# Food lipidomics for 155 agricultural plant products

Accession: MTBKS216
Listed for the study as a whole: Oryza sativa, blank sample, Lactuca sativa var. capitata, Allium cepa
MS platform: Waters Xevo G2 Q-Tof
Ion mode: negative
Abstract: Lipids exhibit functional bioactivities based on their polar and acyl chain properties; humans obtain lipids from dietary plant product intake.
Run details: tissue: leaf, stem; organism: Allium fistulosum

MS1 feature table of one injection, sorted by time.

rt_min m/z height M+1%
8.23 694.455 1.9e2 -
8.24 320.718 3.8e2 -
8.25 696.449 2.9e2 -
8.25 691.428 3.2e2 -
8.25 121.043 3.4e2 -
8.26 194.083 2.5e2 -
8.27 139.004 2.7e2 -
8.27 643.532 2.7e2 -
8.27 975.808 2.5e2 -
8.27 245.947 7.0e2 -
8.27 150.071 2.3e2 -
8.27 755.434 1.9e2 -
8.28 695.465 5.8e2 -
8.28 216.905 2.0e2 -
8.28 670.453 6.6e2 -
8.28 199.805 4.0e2 -
8.28 148.053 2.2e2 -
8.29 219.844 5.2e2 -
8.29 221.843 3.2e2 -
8.29 142.886 4.2e2 -
8.29 694.455 2.0e2 -
8.29 692.438 3.0e2 -
8.30 195.814 6.2e2 -
8.30 182.838 1.9e2 -
8.31 697.494 3.6e2 -
8.31 780.744 2.8e2 -
8.31 101.936 1.9e2 -
8.31 201.955 1.8e2 -
8.32 673.471 6.3e2 -
8.32 130.042 2.2e2 -
8.32 322.712 3.4e2 -
8.32 134.038 2.9e2 -
8.32 255.820 2.1e2 -
8.33 485.283 3.7e2 -
8.33 123.056 3.4e2 -
8.34 672.477 3.2e2 -
8.34 257.815 5.9e2 -
8.34 144.882 4.9e2 -
8.35 197.806 6.8e2 -
8.35 693.446 5.7e2 -
8.35 769.423 4.9e2 -
8.35 771.395 2.1e2 -
8.35 691.431 3.6e2 -
8.36 201.956 2.5e2 -
8.37 320.717 4.9e2 -
8.37 670.451 4.1e2 -
8.37 737.438 4.7e2 -
8.37 101.931 2.9e2 -
8.38 937.528 4.8e2 -
8.38 142.883 3.8e2 -
8.39 130.042 2.2e2 -
8.39 137.006 2.6e2 -
8.40 144.888 2.8e2 -
8.40 691.419 2.8e2 -
8.40 107.027 2.5e2 -
8.40 101.936 2.0e2 -
8.41 1022.830 4.4e2 -
8.41 1011.785 2.7e2 -
8.41 159.978 2.4e2 -
8.41 1023.820 1.9e2 -
8.41 485.281 2.1e2 -
8.41 137.034 2.1e2 -
8.41 699.500 1.8e2 -
8.42 693.452 5.4e2 -
8.42 320.722 4.1e2 -
8.42 672.470 3.4e2 -
8.42 221.843 3.0e2 -
8.42 134.890 2.9e2 -
8.42 322.710 2.6e2 -
8.42 127.053 2.3e2 -
8.42 124.055 1.8e2 -
8.43 106.041 3.1e2 -
8.43 150.065 3.1e2 -
8.43 697.477 3.0e2 -
8.43 159.976 2.2e2 -
8.44 691.427 4.2e2 -
8.44 696.464 3.0e2 -
8.44 197.810 4.4e2 -
8.44 134.033 2.4e2 -
8.45 320.715 4.3e2 -
8.45 697.487 4.1e2 -
8.45 187.939 1.8e2 -
8.45 693.444 4.9e2 -
8.45 324.718 2.1e2 -
8.45 124.050 1.9e2 -
8.47 692.432 2.7e2 -
8.47 136.052 3.7e2 -
8.47 195.810 5.4e2 -
8.48 201.954 2.2e2 -
8.48 123.059 2.1e2 -
8.49 123.055 2.6e2 -
8.49 791.410 2.0e2 -
8.50 672.464 4.3e2 -
8.50 127.051 2.6e2 -
8.50 257.816 2.6e2 -
8.50 181.938 2.7e2 -
8.50 187.939 2.4e2 -
8.51 144.882 3.7e2 -
8.51 320.715 3.6e2 -
8.51 226.897 2.6e2 -
8.51 162.839 2.5e2 -
8.51 673.485 2.3e2 -
8.51 219.840 2.4e2 -
8.52 182.836 4.3e2 -
8.52 142.883 4.0e2 -
8.52 199.805 2.8e2 -
8.52 123.052 2.8e2 -
8.52 148.049 2.9e2 -
8.53 693.451 6.0e2 -
8.53 136.051 2.0e2 -
8.54 697.477 4.2e2 -
8.54 485.288 2.6e2 -
8.55 257.818 2.4e2 -
8.55 320.723 5.2e2 -
8.56 101.933 4.8e2 -
8.56 123.057 2.1e2 -
8.56 148.053 2.2e2 -
8.57 322.709 6.3e2 -
8.57 670.447 4.7e2 -
8.57 112.997 3.0e2 -
8.57 187.942 4.4e2 -
8.57 691.428 3.7e2 -
8.58 937.550 5.4e2 -
8.58 694.449 3.3e2 -
8.58 938.529 2.4e2 -
8.59 485.285 4.6e2 -
8.59 142.882 3.2e2 -
8.59 221.844 6.3e2 -
8.59 219.846 4.7e2 -
8.59 816.684 2.5e2 -
8.60 201.955 2.1e2 -
8.60 226.897 1.9e2 -
8.60 197.809 6.3e2 -
8.60 322.709 4.6e2 -
8.60 137.009 1.8e2 -
8.61 672.474 3.6e2 -
8.63 159.974 3.6e2 -
8.63 160.840 2.1e2 -
8.63 195.812 5.2e2 -
8.63 110.032 1.8e2 -
8.64 320.712 3.3e2 -
8.64 134.036 1.9e2 -
8.64 324.711 1.9e2 -
8.64 187.939 3.0e2 -
8.64 221.843 3.4e2 -
8.65 123.057 2.7e2 -
8.65 150.069 2.3e2 -
8.65 106.045 2.1e2 -
8.65 138.023 1.9e2 -
8.65 219.847 6.4e2 -
8.65 937.542 3.8e2 -
8.65 182.833 2.1e2 -
8.66 219.842 5.0e2 -
8.66 322.718 3.5e2 -
8.66 691.428 3.4e2 -
8.67 199.807 3.0e2 -
8.67 130.040 3.1e2 -
8.67 124.052 2.8e2 -
8.67 187.944 2.8e2 -
8.67 139.008 1.8e2 -
8.67 694.453 2.7e2 -
8.68 201.957 2.6e2 -
8.68 324.713 2.9e2 -
8.68 123.059 1.9e2 -
8.69 697.480 4.2e2 -
8.69 789.403 2.1e2 -
8.69 142.883 4.6e2 -
8.69 672.474 4.0e2 -
8.69 226.899 1.9e2 -
8.70 322.707 3.2e2 -
8.70 106.039 4.0e2 -
8.70 216.904 2.2e2 -
8.70 136.051 2.0e2 -
8.71 691.434 6.2e2 -
8.72 101.936 3.8e2 -
8.72 144.880 4.7e2 -
8.72 937.526 4.4e2 -
8.73 226.894 2.2e2 -
8.73 951.489 2.2e2 -
8.73 106.043 2.6e2 -
8.74 123.056 3.9e2 -
8.74 146.965 2.2e2 -
8.74 127.051 3.2e2 -
8.74 224.900 1.8e2 -
8.74 670.453 5.7e2 -
8.75 826.574 2.6e2 -
8.75 113.001 2.0e2 -
8.75 144.877 6.6e2 -
8.76 197.809 5.8e2 -
8.77 672.469 3.2e2 -
8.77 219.848 2.8e2 -
8.77 182.836 2.7e2 -
8.77 148.054 2.4e2 -
8.77 946.774 5.6e2 -
8.77 101.937 2.0e2 -
8.78 201.962 2.5e2 -
8.78 148.050 3.1e2 -
8.79 696.471 4.2e2 -
8.79 975.812 4.0e2 -
8.79 134.037 2.5e2 -
8.79 938.530 2.4e2 -
8.79 672.458 3.4e2 -
8.79 699.510 2.2e2 -
8.79 182.840 1.8e2 -
8.80 187.942 3.5e2 -
8.80 199.806 3.0e2 -
8.80 134.892 1.9e2 -
8.80 174.955 3.1e2 -
8.80 221.842 2.4e2 -
8.80 142.880 6.4e2 -
8.80 322.713 5.2e2 -
8.82 693.446 5.5e2 -
8.82 324.717 5.2e2 -
8.82 697.485 3.8e2 -
8.82 134.034 1.9e2 -
8.82 430.626 1.8e2 -
8.83 670.444 5.0e2 -
8.83 692.430 2.0e2 -
8.83 951.522 2.0e2 -
8.83 124.049 3.1e2 -
8.84 671.472 7.0e2 29
8.84 691.428 3.3e2 -
8.85 106.044 2.2e2 -
8.85 123.058 3.7e2 -
8.86 197.810 4.7e2 -
8.86 672.469 3.4e2 -
8.86 320.718 3.0e2 -
8.86 106.040 2.2e2 -
8.86 139.004 4.2e2 -
8.86 101.933 3.1e2 -
8.86 159.981 2.6e2 -
8.87 224.897 2.7e2 -
8.87 485.285 2.1e2 -
8.87 107.025 2.0e2 -
8.87 142.883 4.1e2 -
8.87 110.040 1.9e2 -
8.88 195.811 6.0e2 -
8.88 320.712 2.7e2 -
8.88 136.055 1.9e2 -
8.89 671.468 6.3e2 -
8.90 670.447 5.0e2 -
8.90 697.474 3.2e2 -
8.91 696.471 2.6e2 -
8.92 142.881 4.5e2 -
8.92 320.721 4.4e2 -
8.92 322.712 3.1e2 -
8.92 106.043 2.2e2 -
8.92 693.451 5.3e2 -
8.92 144.878 4.4e2 -
8.92 130.039 4.1e2 -
8.93 195.809 4.2e2 -
8.93 148.055 3.1e2 -
8.94 671.465 7.1e2 -
8.94 698.489 3.3e2 -
8.95 670.456 5.4e2 -
8.95 320.718 3.2e2 -
8.95 137.009 3.0e2 -
8.95 693.428 3.0e2 -
8.95 106.040 2.8e2 -
8.95 697.482 4.9e2 -
8.95 144.882 4.7e2 -
8.95 159.971 2.9e2 -
8.95 221.839 2.7e2 -
8.95 123.056 2.4e2 -
8.96 199.803 6.2e2 -
8.96 697.470 2.8e2 -
8.96 121.039 2.0e2 -
8.96 699.479 2.5e2 -
8.97 694.456 2.6e2 -
8.97 223.836 1.8e2 -
8.98 148.050 2.0e2 -
8.99 130.034 3.0e2 -
8.99 187.943 2.8e2 -
8.99 221.845 4.0e2 -
8.99 127.051 3.5e2 -
8.99 263.893 2.0e2 -
8.99 157.930 1.8e2 -
9.00 322.713 4.2e2 -
9.00 107.026 2.1e2 -
9.01 199.802 4.6e2 -
9.01 142.880 3.2e2 -
9.01 255.821 1.8e2 -
9.01 124.050 4.4e2 -
9.01 219.842 3.0e2 -
9.02 139.007 2.2e2 -
9.02 106.042 3.3e2 -
9.02 257.828 2.1e2 -
9.03 673.497 2.2e2 -
9.03 791.414 1.9e2 -
9.04 197.812 4.0e2 -
9.04 159.977 2.7e2 -
9.04 671.465 7.1e2 -
9.04 144.886 2.9e2 -
9.04 148.051 1.9e2 -
9.04 324.716 2.7e2 -
9.04 127.051 2.5e2 -
9.04 101.933 2.5e2 -
9.05 320.716 3.5e2 -
9.05 182.839 1.9e2 -
9.06 691.433 3.4e2 -
9.06 672.472 3.2e2 -
9.06 130.039 2.4e2 -
9.06 219.847 4.6e2 -
9.07 226.900 1.8e2 -
9.07 142.886 3.8e2 -
9.07 485.280 1.9e2 -
9.07 201.960 1.8e2 -
9.08 123.057 3.0e2 -
9.08 122.039 1.8e2 -
9.08 138.016 1.8e2 -
9.09 693.447 5.3e2 -
9.09 187.940 2.2e2 -
9.09 255.823 1.9e2 -
9.09 134.895 2.7e2 -
9.10 691.436 3.5e2 -
9.10 195.809 3.9e2 -
9.10 322.715 3.4e2 -
9.10 134.036 1.8e2 -
9.11 144.882 4.6e2 -
9.11 199.806 4.1e2 -
9.11 673.485 2.8e2 -
9.11 692.441 1.8e2 -
9.12 106.037 2.9e2 -
9.12 124.049 2.5e2 -
9.12 107.025 6.5e2 -
9.12 101.937 1.8e2 -
9.12 106.042 2.3e2 -
9.12 137.015 1.8e2 -
9.13 159.978 3.9e2 -
9.13 938.535 1.9e2 -
9.13 115.921 2.0e2 -
9.14 119.943 2.1e2 -
9.14 670.448 4.9e2 -
9.14 195.814 4.4e2 -
9.14 696.474 4.3e2 -
9.14 221.843 3.6e2 -
9.14 113.034 2.0e2 -
9.15 142.880 3.6e2 -
9.15 961.822 3.1e2 -
9.15 109.043 5.2e2 -
9.15 937.530 3.3e2 -
9.16 671.464 7.7e2 46
9.16 1005.822 1.9e2 -
9.16 320.718 4.9e2 -
9.16 324.709 4.6e2 -
9.17 997.790 3.0e2 -
9.18 696.459 4.3e2 -
9.18 136.053 3.1e2 -
9.18 692.437 6.2e2 -
9.18 144.885 3.7e2 -
9.18 124.053 2.7e2 -
9.19 197.811 5.9e2 -
9.19 195.810 5.0e2 -
9.20 694.448 3.1e2 -
9.20 139.008 2.6e2 -
9.20 324.714 2.1e2 -
9.21 101.934 2.7e2 -
9.21 110.041 2.7e2 -
9.21 187.935 2.5e2 -
9.21 162.833 4.3e2 -
9.22 157.933 2.2e2 -
9.22 199.807 4.4e2 -
9.22 125.035 2.2e2 -
9.23 142.885 2.7e2 -
9.23 137.009 2.2e2 -
9.23 106.042 2.3e2 -
9.23 754.426 2.0e2 -
9.24 699.481 3.1e2 -
9.24 693.443 5.1e2 -
9.24 127.052 2.3e2 -
9.24 672.449 6.9e2 -
9.24 146.966 2.1e2 -
9.26 324.711 5.8e2 -
9.26 696.472 5.8e2 -
9.26 320.721 3.2e2 -
9.26 187.940 2.3e2 -
9.26 226.896 2.5e2 -
9.26 169.878 2.2e2 -
9.27 693.465 3.2e2 -
9.27 144.883 4.6e2 -
9.27 134.039 2.1e2 -
9.27 318.712 2.9e2 -
9.28 324.704 2.6e2 -
9.28 257.820 2.1e2 -
9.28 123.058 2.0e2 -
9.28 754.426 2.0e2 -
9.29 201.961 2.4e2 -
9.29 485.282 2.7e2 -
9.29 732.436 1.8e2 -
9.30 159.977 2.4e2 -
9.30 973.805 6.3e2 -
9.30 691.434 4.3e2 -
9.30 672.467 4.2e2 -
9.30 231.938 2.0e2 -
9.30 182.838 1.8e2 -
9.31 144.881 5.3e2 -
9.31 130.041 2.0e2 -
9.31 162.837 1.9e2 -
9.31 698.488 3.1e2 -
9.31 938.529 2.3e2 -
